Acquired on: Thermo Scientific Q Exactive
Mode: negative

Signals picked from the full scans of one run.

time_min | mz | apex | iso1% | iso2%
15.26 | 180.037 | 3.1e5 | - | -
15.26 | 83.025 | 2.8e5 | - | -
15.26 | 201.020 | 2.3e5 | - | -
15.26 | 265.074 | 1.9e5 | - | -
15.26 | 360.989 | 1.2e5 | - | -
15.26 | 318.068 | 1.0e5 | - | -
15.26 | 720.949 | 9.9e4 | - | -
15.26 | 369.980 | 9.2e4 | - | -
15.26 | 283.023 | 5.5e4 | - | -
15.26 | 120.016 | 4.1e5 | 14 | -
15.26 | 225.994 | 4.1e5 | - | -
15.26 | 236.065 | 3.3e5 | - | -
15.26 | 516.950 | 2.4e5 | - | -
15.26 | 185.076 | 1.5e5 | - | -
15.26 | 267.090 | 1.3e5 | - | -
15.26 | 215.014 | 9.6e4 | - | -
15.26 | 262.876 | 9.2e4 | - | -
15.26 | 117.001 | 9.0e4 | - | -
15.26 | 118.041 | 8.9e4 | - | -
15.26 | 158.988 | 8.2e4 | - | -
15.26 | 451.982 | 7.3e4 | - | -
15.26 | 508.963 | 7.2e4 | - | -
15.26 | 556.943 | 6.5e4 | - | -
15.27 | 166.983 | 3.1e5 | - | -
15.27 | 381.009 | 2.5e5 | - | -
15.27 | 118.051 | 1.7e5 | - | -
15.27 | 639.956 | 1.4e5 | - | -
15.27 | 137.027 | 1.4e5 | - | -
15.27 | 227.004 | 1.3e5 | - | -
15.27 | 186.038 | 1.2e5 | - | -
15.27 | 638.946 | 1.1e5 | - | -
15.27 | 494.969 | 9.1e4 | - | -
15.27 | 93.046 | 6.1e4 | - | -
15.27 | 681.961 | 6.1e4 | - | -
15.27 | 245.097 | 6.0e4 | - | -
15.27 | 704.918 | 5.6e4 | - | -
15.27 | 389.005 | 5.3e4 | - | -
15.28 | 598.954 | 3.0e5 | - | -
15.28 | 352.212 | 1.7e5 | - | -
15.28 | 258.986 | 1.7e5 | - | -
15.28 | 343.001 | 9.4e4 | - | -
15.28 | 557.952 | 7.0e4 | - | -
15.28 | 197.993 | 5.9e4 | - | -
15.28 | 257.015 | 5.8e4 | - | -
15.28 | 165.022 | 4.9e4 | - | -
15.28 | 428.013 | 4.5e4 | - | -
15.29 | 116.928 | 4.0e5 | - | -
15.29 | 142.073 | 2.1e5 | - | -
15.29 | 235.181 | 1.1e5 | - | -
15.29 | 524.965 | 9.4e4 | - | -
15.29 | 129.092 | 8.9e4 | - | -
15.29 | 144.994 | 8.1e4 | - | -
15.29 | 258.047 | 8.0e4 | - | -
15.29 | 345.218 | 6.0e4 | - | -
15.29 | 200.023 | 5.8e4 | - | -
15.29 | 123.048 | 5.0e4 | - | -
15.29 | 426.961 | 5.0e4 | - | -
15.30 | 196.994 | 4.2e5 | - | -
15.30 | 260.998 | 2.0e5 | - | -
15.30 | 434.948 | 1.8e5 | - | -
15.30 | 104.035 | 1.4e5 | - | -
15.30 | 344.957 | 8.7e4 | - | -
15.30 | 338.998 | 7.3e4 | - | -
15.30 | 166.993 | 4.9e4 | - | -
15.30 | 245.997 | 4.7e4 | - | -
15.30 | 622.915 | 4.6e4 | - | -
15.30 | 246.857 | 3.8e4 | - | -
15.31 | 89.024 | 3.2e5 | - | -
15.31 | 149.944 | 2.0e5 | - | -
15.31 | 283.028 | 2.0e5 | - | -
15.31 | 278.986 | 8.6e4 | - | -
15.31 | 227.086 | 8.3e4 | - | -
15.31 | 137.036 | 6.4e4 | - | -
15.31 | 300.009 | 6.0e4 | - | -
15.31 | 474.940 | 5.8e4 | - | -
15.31 | 486.973 | 4.3e4 | - | -
15.32 | 147.946 | 4.2e5 | - | -
15.32 | 183.013 | 1.2e5 | - | -
15.32 | 106.041 | 6.8e4 | - | -
15.32 | 103.022 | 5.4e4 | - | -
15.32 | 352.006 | 4.8e4 | - | -
15.32 | 347.989 | 4.2e4 | - | -
15.32 | 138.987 | 4.2e4 | - | -
15.32 | 234.149 | 4.1e4 | - | -
15.33 | 154.947 | 3.0e5 | - | -
15.33 | 115.040 | 2.3e5 | - | -
15.33 | 278.000 | 1.4e5 | - | -
15.33 | 232.978 | 1.3e5 | - | -
15.33 | 173.957 | 5.6e4 | - | -
15.33 | 412.966 | 4.2e4 | - | -
15.34 | 242.994 | 1.6e5 | - | -
15.34 | 103.956 | 1.4e5 | - | -
15.34 | 102.056 | 1.1e5 | - | -
15.34 | 135.045 | 9.3e4 | - | -
15.34 | 232.924 | 7.0e4 | - | -
15.34 | 219.175 | 5.4e4 | - | -
15.34 | 143.071 | 4.9e4 | - | -
15.34 | 174.954 | 3.9e4 | - | -
15.35 | 224.165 | 4.1e5 | 15 | -
15.35 | 235.953 | 2.2e5 | - | -
